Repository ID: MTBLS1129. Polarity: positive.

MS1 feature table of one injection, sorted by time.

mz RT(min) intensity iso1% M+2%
331.261 7.81 9.6e3 - -
375.226 7.81 7.1e3 23 -
540.447 7.81 1.7e4 28 -
484.472 7.81 1.0e4 31 -
437.193 7.81 6.7e3 - -
541.447 7.81 5.2e3 - -
339.288 7.82 3.1e4 22 -
357.299 7.82 2.0e4 22 -
265.253 7.82 1.5e4 - -
545.402 7.82 6.9e3 48 -
536.371 7.82 1.0e4 - -
413.266 7.83 1.5e4 24 -
165.990 7.83 1.2e4 - -
236.070 7.83 5.8e3 - -
578.415 7.83 8.2e3 - -
789.627 7.83 6.8e3 - -
496.420 7.84 1.3e4 29 -
501.375 7.84 1.2e4 30 -
444.331 7.84 1.9e4 - -
363.183 7.84 1.7e4 28 -
307.264 7.85 4.7e4 19 -
452.395 7.85 6.6e3 - -
457.349 7.85 1.6e4 26 -
351.225 7.85 8.3e3 - -
766.551 7.85 7.1e3 - -
626.394 7.85 5.2e3 - -
99.513 7.86 1.3e4 - -
539.347 7.87 1.4e4 - -
371.099 7.87 1.1e4 35 25
868.541 7.87 5.9e3 22 -
90.507 7.87 4.5e4 - -
559.130 7.87 3.6e4 43 32
98.961 7.87 2.0e4 - -
355.070 7.87 9.8e3 - -
391.338 7.87 6.1e3 - -
100.957 7.88 9.4e3 - -
369.300 7.88 7.4e3 20 -
91.505 7.88 1.7e4 - -
369.294 7.88 7.3e3 20 -
766.567 7.88 7.3e3 - -
166.106 7.89 7.1e3 - -
516.386 7.89 6.0e3 - -
337.103 7.89 5.4e3 - -
560.410 7.90 5.2e3 - -
142.989 7.90 7.0e3 - -
452.516 7.90 5.3e3 - -
361.234 7.91 1.9e4 20 -
488.357 7.92 3.8e4 - -
472.362 7.92 1.0e4 - -
100.510 7.92 5.6e3 - -
141.983 7.93 3.7e4 - -
565.364 7.93 1.3e4 31 11
261.130 7.94 9.1e3 - -
184.985 7.95 1.7e4 7 -
140.998 7.95 1.5e4 - -
813.687 7.95 7.5e3 - -
667.556 7.96 7.4e3 49 -
143.958 7.96 1.1e4 - -
186.980 7.96 6.4e3 - -
516.344 7.97 6.5e4 24 -
428.335 7.97 1.1e4 29 -
538.332 7.98 2.0e4 23 -
217.107 7.98 1.1e4 - -
234.040 7.98 1.5e4 - -
111.091 7.98 5.4e3 - -
665.463 7.99 8.9e3 - -
166.103 7.99 7.2e3 - -
377.242 8.00 1.6e4 17 -
489.360 8.00 9.2e3 - -
772.616 8.00 7.8e3 - -
279.092 8.01 6.3e4 - -
125.984 8.01 3.2e4 - -
332.331 8.01 1.9e4 - -
393.208 8.01 1.0e4 - -
256.261 8.01 9.2e3 - -
520.378 8.01 6.3e4 24 5
333.277 8.01 2.9e4 20 -
542.357 8.01 2.4e4 - -
389.197 8.01 1.1e4 22 44
466.532 8.01 6.6e3 30 -
422.301 8.02 8.7e3 24 -
518.357 8.02 6.1e3 - -
760.863 8.02 5.6e3 - -
564.340 8.02 5.3e3 - -
703.574 8.02 7.4e4 37 -
675.543 8.02 4.2e4 36 7
540.531 8.02 2.8e4 - -
868.543 8.03 6.6e3 - -
813.681 8.04 7.5e3 - -
247.167 8.04 5.3e3 - -
665.470 8.06 8.5e3 - -
560.411 8.06 6.8e3 43 -
229.140 8.06 9.7e3 - -
865.518 8.06 6.7e3 58 -
893.555 8.06 6.3e3 46 -
746.600 8.07 1.4e4 40 13
184.072 8.07 1.3e4 - -
752.529 8.07 1.2e4 - -
785.584 8.08 1.7e4 - -
867.540 8.08 1.5e4 - -
